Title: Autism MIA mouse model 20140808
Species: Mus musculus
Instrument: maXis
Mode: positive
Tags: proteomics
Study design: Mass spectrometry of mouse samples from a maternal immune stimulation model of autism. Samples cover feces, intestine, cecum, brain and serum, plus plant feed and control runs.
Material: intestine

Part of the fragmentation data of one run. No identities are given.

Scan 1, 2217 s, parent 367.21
m/z 51.52:150, 54.92:306, 93.97:33, 97.10:233, 105.07:217, 109.10:228, 113.06:222, 135.12:278, 165.16:233, 184.09:250, 199.15:194, 225.53:311, 241.20:128, 245.23:194, 259.30:194, 264.27:217, 264.32:156, 265.28:194, 267.24:117, 268.97:56, 275.28:278, 284.30:189, 300.87:139, 300.90:128, 307.18:244, 327.95:128, 336.26:189, 336.78:206, 364.36:156, 365.09:161, 365.12:339, 365.20:283, 365.52:72, 367.21:1000, 367.26:406, 367.34:211

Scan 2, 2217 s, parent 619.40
m/z 124.12:219, 140.02:219, 140.07:202, 196.11:348, 227.02:253, 228.11:247, 241.91:197, 297.12:230, 299.14:247, 303.12:202, 341.31:247, 343.31:320, 348.63:326, 361.17:202, 361.27:287, 387.70:253, 438.81:219, 483.36:202, 543.33:315, 548.35:236, 558.22:202, 560.34:230, 562.34:332, 564.37:219, 587.01:253, 589.33:253, 600.25:230, 602.33:208, 606.74:281, 613.80:214, 615.48:292, 615.58:202, 616.37:792, 616.42:303, 617.46:214, 619.40:1000

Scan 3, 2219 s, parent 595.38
m/z 78.64:203, 141.05:257, 204.91:162, 208.01:230, 238.14:236, 257.19:344, 267.17:324, 311.30:324, 315.17:318, 330.94:203, 339.29:304, 341.21:277, 341.29:331, 351.44:189, 361.33:209, 373.19:230, 390.33:236, 391.25:230, 401.24:203, 431.55:284, 455.38:277, 460.81:297, 483.25:189, 485.26:263, 504.37:230, 511.31:331, 524.34:149, 526.28:236, 527.28:223, 592.40:439, 592.47:149, 593.38:270, 593.45:263, 595.23:162, 595.29:250, 595.37:1000

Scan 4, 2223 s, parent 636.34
m/z 64.48:188, 90.96:153, 109.10:134, 121.06:143, 144.05:124, 153.49:166, 163.15:146, 174.21:156, 177.01:131, 187.10:124, 196.00:156, 221.14:131, 232.64:156, 244.11:143, 260.04:156, 278.04:127, 319.36:143, 330.18:146, 330.69:134, 339.65:124, 342.11:140, 370.08:146, 454.52:153, 455.96:131, 461.26:306, 461.29:204, 499.25:162, 504.30:131, 546.37:172, 547.35:131, 564.92:143, 618.33:127, 618.35:131, 633.82:169, 636.35:1000, 636.43:328

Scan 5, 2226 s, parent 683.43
m/z 147.01:182, 184.07:165, 185.08:190, 226.95:211, 227.12:161, 289.16:165, 291.12:141, 291.30:174, 292.24:161, 292.29:145, 299.14:149, 308.30:178, 361.18:186, 368.32:149, 375.23:203, 398.19:149, 403.35:157, 411.08:141, 413.27:182, 413.75:198, 503.29:178, 533.56:145, 546.34:194, 546.39:207, 547.35:161, 556.84:149, 558.77:174, 628.58:149, 639.36:145, 650.93:248, 661.90:194, 680.52:190, 681.39:161, 681.45:393, 683.44:1000, 683.54:186

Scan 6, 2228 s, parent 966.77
m/z 146.98:175, 194.13:165, 224.63:288, 290.86:250, 365.15:212, 409.30:165, 413.27:429, 413.33:170, 414.26:358, 419.20:165, 434.07:160, 517.30:245, 576.50:1000, 577.50:495, 578.50:363, 579.54:396, 581.09:170, 614.48:160, 637.38:208, 675.52:212, 725.61:165, 745.46:156, 766.57:151, 782.56:212, 791.48:156, 806.59:156, 808.59:160, 834.59:189, 877.84:160, 879.57:151, 880.48:160, 896.86:175, 946.67:160, 963.54:250, 965.16:193, 966.80:160

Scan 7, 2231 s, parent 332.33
m/z 176.41:40, 213.42:358, 240.27:344, 240.95:159, 265.19:364, 276.36:278, 277.14:119, 307.20:225, 315.15:212, 332.20:166, 332.33:1000

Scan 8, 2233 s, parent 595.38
m/z 55.41:195, 104.11:400, 151.47:195, 171.06:176, 208.09:200, 221.20:190, 237.12:171, 249.15:259, 259.11:181, 297.19:171, 301.04:239, 320.22:215, 337.06:288, 362.94:181, 380.16:181, 387.19:171, 399.34:215, 416.87:181, 438.53:176, 441.78:317, 461.25:171, 477.29:190, 483.89:210, 528.84:195, 531.35:200, 576.32:205, 591.38:200, 591.57:205, 591.84:234, 592.40:458, 592.43:239, 592.82:171, 593.34:210, 593.47:195, 595.38:1000, 595.47:190

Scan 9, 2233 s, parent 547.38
m/z 121.24:233, 135.12:307, 146.98:172, 157.08:227, 193.87:258, 200.09:307, 207.05:344, 212.24:239, 215.65:325, 224.91:270, 230.11:245, 265.00:233, 302.85:319, 305.26:196, 341.31:221, 362.28:288, 381.30:227, 414.28:258, 437.28:233, 479.16:196, 479.31:331, 482.32:258, 488.29:301, 510.35:251, 511.33:325, 530.41:184, 533.30:276, 544.34:215, 545.26:307, 545.32:209, 545.38:239, 545.41:233, 545.85:356, 547.29:509, 547.38:1000, 547.49:264

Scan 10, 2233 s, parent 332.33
m/z 66.63:319, 122.95:372, 127.91:301, 129.45:203, 131.06:363, 136.04:168, 148.08:239, 178.13:257, 194.89:363, 221.09:274, 232.26:257, 240.26:354, 241.27:265, 259.08:460, 259.13:381, 275.14:142, 290.12:434, 309.09:363, 313.26:327, 331.99:195, 332.23:575, 332.33:1000, 332.48:186

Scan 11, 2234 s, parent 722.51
m/z 70.02:192, 93.32:267, 107.04:183, 119.09:213, 124.23:225, 135.12:183, 146.98:1000, 147.01:217, 148.92:229, 148.99:208, 157.11:217, 163.14:183, 184.08:475, 185.07:183, 186.63:233, 206.05:225, 254.16:208, 265.21:188, 295.55:179, 334.17:183, 362.27:204, 364.26:392, 381.30:183, 484.27:192, 521.45:383, 544.44:200, 583.51:196, 584.49:233, 635.29:179, 661.33:188, 663.43:225, 668.45:221, 718.60:267, 719.57:342, 722.50:233, 722.61:188

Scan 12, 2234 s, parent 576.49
m/z 86.95:100, 104.11:86, 105.12:103, 156.08:77, 167.97:111, 168.19:80, 175.13:75, 184.07:169, 185.08:96, 205.41:96, 209.28:90, 226.95:77, 240.92:88, 266.28:79, 282.24:75, 301.14:222, 302.15:75, 327.97:88, 397.35:79, 404.15:75, 409.56:86, 417.33:79, 454.15:109, 460.80:102, 491.95:75, 509.20:75, 520.27:103, 520.51:79, 543.31:117, 561.64:92, 574.39:320, 574.43:130, 576.24:86, 576.30:82, 576.39:283, 576.50:1000

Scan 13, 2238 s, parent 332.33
m/z 104.38:316, 132.98:316, 169.08:272, 182.33:265, 191.18:243, 205.49:287, 240.26:250, 255.36:140, 255.38:44, 286.25:235, 292.25:162, 308.22:257, 332.19:250, 332.22:302, 332.33:1000, 332.69:265

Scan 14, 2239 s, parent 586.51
m/z 55.90:131, 81.18:123, 112.06:134, 117.73:112, 135.01:99, 139.68:110, 197.10:120, 231.56:160, 232.13:110, 233.15:99, 240.96:123, 248.14:91, 264.28:88, 271.17:94, 272.14:91, 287.15:110, 299.14:1000, 300.14:91, 301.72:88, 338.27:94, 383.06:134, 413.19:107, 495.24:102, 501.42:102, 517.27:102, 550.51:134, 580.39:94, 583.34:99, 583.38:99, 584.26:94, 584.32:177, 584.36:128, 584.45:147, 584.91:131, 586.39:96, 586.52:463

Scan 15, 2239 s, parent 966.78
m/z 146.98:305, 184.07:312, 186.50:221, 288.12:253, 341.30:279, 347.95:299, 408.31:221, 413.27:1000, 441.31:325, 485.34:292, 509.35:396, 575.32:273, 576.50:941, 577.28:240, 577.48:532, 578.52:675, 579.50:331, 579.55:299, 650.50:234, 651.53:227, 667.44:247, 727.48:221, 772.08:279, 796.49:247, 797.55:299, 808.49:273, 809.11:286, 830.67:286, 832.25:240, 834.61:221, 851.63:234, 851.94:260, 952.59:240, 964.43:227, 964.52:273, 966.44:247

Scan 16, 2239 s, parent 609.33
m/z 101.09:270, 169.11:348, 184.08:565, 225.12:278, 240.10:304, 255.22:792, 255.27:417, 265.97:235, 283.26:469, 310.30:304, 311.31:522, 328.24:278, 333.12:244, 333.21:235, 336.92:374, 341.30:304, 377.32:244, 465.29:287, 487.28:261, 541.33:374, 542.25:435, 542.32:330, 560.34:244, 565.83:278, 567.01:356, 571.81:330, 575.87:339, 602.07:235, 606.39:452, 606.44:522, 606.87:330, 607.26:287, 607.30:261, 607.41:304, 607.45:409, 609.33:1000

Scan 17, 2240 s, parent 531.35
m/z 67.10:123, 129.99:123, 227.06:92, 228.17:123, 251.11:83, 271.17:111, 290.12:123, 303.68:68, 339.29:98, 340.86:89, 360.31:114, 384.30:65, 385.27:114, 391.33:80, 392.33:74, 393.18:145, 407.21:98, 407.30:148, 428.22:86, 455.23:120, 465.23:132, 510.43:77, 514.33:135, 527.32:80, 527.75:132, 528.32:126, 529.22:135, 529.40:265, 529.74:129, 531.21:120, 531.35:1000, 531.50:92

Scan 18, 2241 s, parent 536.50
m/z 79.78:330, 132.06:225, 133.06:214, 165.09:302, 188.10:269, 189.73:214, 217.07:209, 246.56:264, 252.27:522, 256.29:236, 262.25:209, 264.27:1000, 265.27:428, 267.34:225, 282.27:483, 295.13:258, 297.57:209, 323.33:209, 329.16:269, 339.28:209, 366.37:214, 391.30:253, 472.81:209, 489.40:236, 503.75:209, 506.35:214, 520.49:247, 522.46:269, 533.37:220, 533.83:264, 534.33:297, 534.83:406, 536.39:225, 536.51:374, 536.56:231, 536.64:236

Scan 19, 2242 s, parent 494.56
m/z 109.45:167, 114.69:153, 119.09:180, 144.03:221, 150.56:144, 184.08:230, 216.13:167, 218.98:135, 221.15:180, 226.97:216, 227.08:207, 251.67:216, 264.64:234, 271.31:171, 290.67:131, 314.27:162, 324.05:203, 333.13:171, 357.15:212, 377.84:189, 383.17:189, 396.83:158, 403.95:140, 406.14:189, 417.12:203, 441.20:131, 462.69:140, 475.41:162, 475.51:167, 478.32:221, 492.28:194, 492.34:149, 494.27:167, 494.35:302, 494.56:1000, 494.64:243

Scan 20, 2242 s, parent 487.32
m/z 68.64:24, 102.09:198, 158.00:133, 199.10:105, 209.11:145, 227.56:141, 253.02:97, 292.27:153, 319.05:141, 343.88:129, 349.23:165, 351.66:36, 351.72:65, 351.79:141, 359.22:141, 418.23:165, 419.78:202, 421.22:125, 425.30:145, 430.28:202, 461.59:169, 471.42:157, 484.60:125, 485.16:133, 485.21:145, 485.28:56, 485.37:242, 485.78:177, 487.22:105, 487.32:1000, 487.40:355

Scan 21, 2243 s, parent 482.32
m/z 171.07:201, 173.04:164, 191.10:156, 216.06:148, 227.20:160, 237.10:205, 255.20:127, 310.15:127, 311.31:197, 328.44:160, 333.23:143, 339.29:160, 341.31:1000, 342.31:295, 371.16:201, 386.89:250, 393.31:143, 399.37:193, 412.29:148, 414.28:143, 421.25:131, 421.28:131, 422.27:188, 438.18:168, 450.73:221, 451.56:131, 457.18:262, 464.32:148, 465.32:369, 466.05:164, 469.43:143, 479.46:197, 480.32:283, 480.53:131, 482.30:631, 482.36:168

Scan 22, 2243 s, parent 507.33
m/z 118.15:145, 120.01:181, 153.10:194, 156.08:145, 164.77:128, 195.00:159, 197.01:172, 223.03:167, 227.20:167, 236.24:141, 239.07:150, 273.18:203, 284.33:269, 342.33:167, 367.33:308, 386.30:211, 391.28:167, 393.17:194, 394.32:141, 397.46:150, 407.33:141, 419.28:207, 441.28:132, 443.28:181, 453.21:132, 461.26:480, 462.26:154, 463.26:198, 486.26:167, 492.49:159, 503.83:185, 504.32:234, 505.31:436, 505.37:203, 505.52:159, 507.33:1000

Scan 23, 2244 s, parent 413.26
m/z 94.88:56, 136.12:76, 173.06:65, 184.08:49, 184.93:50, 189.02:93, 190.01:60, 203.89:56, 221.15:47, 227.19:52, 233.98:57, 235.47:85, 301.14:102, 316.20:53, 318.16:50, 321.22:47, 333.23:67, 335.51:75, 337.15:62, 339.21:50, 340.24:47, 341.19:67, 345.25:75, 353.12:50, 369.34:52, 370.36:59, 377.30:47, 394.30:72, 395.32:65, 396.29:53, 397.31:55, 397.34:52, 411.17:52, 411.23:88, 411.30:98, 413.27:1000

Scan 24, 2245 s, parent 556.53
m/z 57.77:76, 65.42:106, 74.75:85, 93.92:80, 104.07:85, 109.10:97, 135.34:92, 195.00:85, 209.20:92, 222.24:95, 252.27:188, 253.28:90, 262.53:76, 264.27:1000, 265.27:135, 265.31:101, 270.28:139, 282.28:288, 292.29:82, 301.29:82, 341.29:83, 353.49:78, 393.21:82, 486.31:78, 506.50:116, 518.49:286, 519.50:111, 520.50:113, 536.51:611, 536.58:80, 537.51:283, 538.52:172, 554.38:101, 556.36:128, 556.52:101, 556.54:102

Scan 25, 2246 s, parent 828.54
m/z 51.66:123, 121.78:108, 146.98:637, 147.99:126, 161.12:108, 168.12:148, 184.07:258, 185.13:108, 265.25:112, 307.87:123, 396.17:132, 413.26:110, 441.29:105, 557.22:103, 603.54:112, 618.67:114, 623.50:110, 645.49:354, 646.48:132, 648.50:114, 649.53:233, 650.51:139, 651.52:112, 757.54:121, 769.48:148, 771.48:110, 775.54:103, 780.68:117, 782.56:132, 796.57:108, 824.51:114, 825.56:235, 826.52:155, 826.59:166, 828.55:1000, 828.66:211

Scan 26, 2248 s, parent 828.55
m/z 61.99:129, 69.10:144, 131.09:176, 146.98:766, 164.99:161, 176.12:144, 184.07:422, 207.99:141, 275.17:138, 337.28:205, 359.32:132, 396.47:135, 432.23:135, 441.24:129, 465.24:252, 503.15:135, 543.60:147, 546.35:331, 624.51:138, 625.52:132, 645.47:408, 645.56:176, 646.48:235, 647.49:194, 649.53:325, 649.58:161, 651.55:194, 765.44:147, 769.46:226, 773.50:199, 782.58:132, 824.58:217, 825.61:179, 826.54:152, 826.59:138, 828.55:1000

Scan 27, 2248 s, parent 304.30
m/z 52.85:126, 94.95:163, 105.43:140, 115.68:28, 129.64:56, 133.10:251, 155.02:219, 212.24:833, 213.24:205, 216.81:191, 235.13:219, 272.44:107, 277.18:214, 302.14:144, 304.22:167, 304.30:1000, 304.62:93

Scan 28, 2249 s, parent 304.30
m/z 53.95:158, 72.14:88, 136.93:171, 162.11:118, 162.72:92, 176.39:298, 182.75:219, 212.24:259, 213.23:88, 225.44:162, 240.10:132, 262.97:92, 267.21:123, 270.14:175, 287.16:123, 289.03:136, 302.15:175, 302.58:132, 304.30:1000, 304.37:57

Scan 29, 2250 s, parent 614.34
m/z 104.11:130, 146.99:148, 184.08:105, 199.13:93, 262.08:110, 262.10:90, 283.27:110, 285.28:95, 341.30:175, 341.33:113, 342.31:228, 357.05:110, 413.11:90, 434.10:90, 444.26:90, 465.24:100, 487.28:524, 488.29:276, 489.29:133, 513.28:108, 529.41:115, 546.35:1000, 546.47:100, 547.35:451, 547.44:148, 548.37:105, 549.41:140, 568.34:195, 568.37:223, 569.33:110, 610.55:100, 611.34:98, 612.19:105, 612.32:90, 614.35:128, 614.46:216

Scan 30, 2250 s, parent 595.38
m/z 95.67:88, 166.27:65, 167.98:68, 184.11:70, 186.35:61, 215.08:109, 215.11:68, 242.01:84, 250.12:74, 271.16:67, 297.13:65, 311.16:105, 313.17:70, 331.17:63, 343.91:68, 358.12:70, 374.24:81, 400.53:84, 432.32:56, 465.24:344, 466.26:58, 470.24:58, 484.26:58, 492.21:63, 505.20:61, 510.27:79, 526.29:433, 527.30:102, 530.39:65, 547.16:68, 589.17:77, 592.42:65, 592.90:61, 593.48:68, 595.29:72, 595.39:1000

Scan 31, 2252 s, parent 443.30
m/z 102.12:153, 121.54:192, 135.26:23, 153.05:123, 232.84:103, 232.98:69, 304.21:111, 307.68:126, 373.67:23, 399.25:115, 407.05:138, 425.51:65, 438.34:80, 439.44:57, 441.18:88, 441.28:195, 441.35:184, 441.38:96, 441.52:119, 443.30:1000, 443.38:149, 443.47:54

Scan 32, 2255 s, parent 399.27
m/z 48.52:132, 84.24:189, 91.31:136, 124.25:25, 137.03:132, 147.09:156, 147.88:49, 150.16:136, 159.94:132, 184.07:140, 203.31:111, 213.63:115, 251.89:136, 252.90:202, 273.06:128, 312.30:161, 348.22:82, 351.08:202, 357.15:140, 379.32:337, 396.51:210, 397.27:58, 397.33:296, 397.37:181, 399.11:103, 399.18:119, 399.21:45, 399.27:1000, 399.33:177, 399.39:78

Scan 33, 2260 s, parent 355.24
m/z 75.24:165, 101.23:213, 159.68:177, 166.12:92, 184.12:213, 193.16:118, 197.46:177, 198.00:151, 255.18:110, 272.48:22, 283.15:103, 296.28:96, 308.29:96, 313.30:110, 321.64:158, 326.34:177, 328.31:129, 331.30:103, 331.34:92, 332.88:70, 352.20:74, 353.30:213, 355.08:132, 355.24:1000, 355.37:195

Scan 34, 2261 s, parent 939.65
m/z 146.98:123, 184.08:247, 206.47:168, 274.09:130, 312.34:171, 341.32:231, 421.09:111, 466.32:101, 487.29:361, 488.33:120, 520.35:111, 524.37:256, 525.38:133, 546.35:1000, 547.37:402, 548.35:206, 548.39:149, 549.35:123, 586.63:111, 626.53:117, 661.46:120, 670.61:130, 743.44:104, 749.49:123, 802.50:101, 806.57:101, 807.57:101, 808.58:323, 809.58:142, 809.61:196, 810.58:104, 839.64:104, 854.56:108, 917.01:111, 937.63:120, 939.66:120

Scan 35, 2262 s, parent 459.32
m/z 46.83:115, 98.21:103, 102.83:111, 168.08:174, 193.15:126, 201.84:174, 218.71:146, 249.22:174, 251.05:186, 256.64:83, 297.14:190, 309.47:130, 315.11:138, 336.60:24, 346.90:99, 359.23:115, 411.19:130, 417.34:150, 454.85:71, 457.34:126, 459.04:55, 459.33:1000, 459.40:134, 459.51:40

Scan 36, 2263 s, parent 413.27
m/z 137.40:46, 139.86:221, 145.09:290, 164.15:435, 193.48:46, 197.12:92, 232.01:435, 234.52:84, 280.63:397, 301.15:664, 309.85:275, 341.24:252, 343.18:206, 345.11:168, 353.25:206, 367.18:344, 370.87:313, 372.26:252, 389.96:46, 394.25:46, 398.50:160, 407.69:160, 410.30:176, 411.21:328, 411.26:427, 411.34:214, 412.99:99, 413.26:1000

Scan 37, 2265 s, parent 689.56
m/z 73.41:361, 90.63:240, 104.11:272, 146.98:291, 153.15:222, 159.15:266, 183.64:247, 184.02:323, 184.07:1000, 195.45:253, 216.14:272, 239.23:279, 259.10:342, 311.08:209, 325.25:411, 341.31:279, 365.20:285, 408.21:310, 457.25:374, 477.30:253, 484.79:228, 487.36:272, 524.39:291, 546.35:583, 546.41:285, 546.45:260, 547.35:405, 547.50:222, 549.50:715, 562.37:228, 653.59:253, 686.35:228, 687.45:253, 689.40:247, 689.54:570, 689.94:266

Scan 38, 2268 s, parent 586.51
m/z 71.10:204, 89.23:311, 117.06:235, 188.10:311, 202.54:194, 227.11:168, 236.93:214, 271.14:173, 287.13:281, 289.13:194, 298.94:240, 299.13:424, 300.14:204, 301.12:189, 309.20:163, 312.26:224, 335.20:168, 419.33:173, 462.33:184, 501.40:214, 517.37:260, 525.29:179, 536.33:184, 543.34:230, 553.86:224, 573.42:184, 583.26:219, 583.39:189, 583.51:209, 584.26:240, 584.90:322, 586.25:219, 586.33:173, 586.39:173, 586.44:173, 586.51:1000

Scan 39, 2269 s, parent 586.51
m/z 121.89:109, 125.61:344, 126.29:158, 175.13:197, 249.89:202, 299.14:180, 300.14:180, 301.13:219, 323.14:235, 386.21:197, 397.19:148, 411.21:197, 465.23:148, 474.21:186, 476.13:213, 479.43:148, 491.05:224, 526.29:383, 538.23:131, 555.23:208, 582.88:235, 583.39:169, 583.43:208, 583.47:148, 584.26:186, 584.33:186, 584.40:142, 584.43:191, 584.53:175, 584.59:109, 584.84:262, 584.88:137, 586.41:197, 586.51:1000, 586.57:284, 586.64:137

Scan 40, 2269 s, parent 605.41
m/z 104.11:564, 166.06:165, 168.08:271, 188.99:229, 253.14:176, 265.10:197, 301.26:415, 308.13:319, 353.26:261, 396.14:181, 421.53:303, 424.39:207, 444.76:202, 462.56:245, 465.23:165, 496.35:165, 535.26:223, 538.02:170, 541.30:255, 544.50:239, 555.48:186, 558.28:218, 572.84:330, 573.90:223, 574.95:165, 590.43:197, 601.50:176, 602.40:245, 602.51:356, 603.39:261, 603.43:223, 603.51:287, 605.31:218, 605.36:170, 605.42:1000, 605.54:181
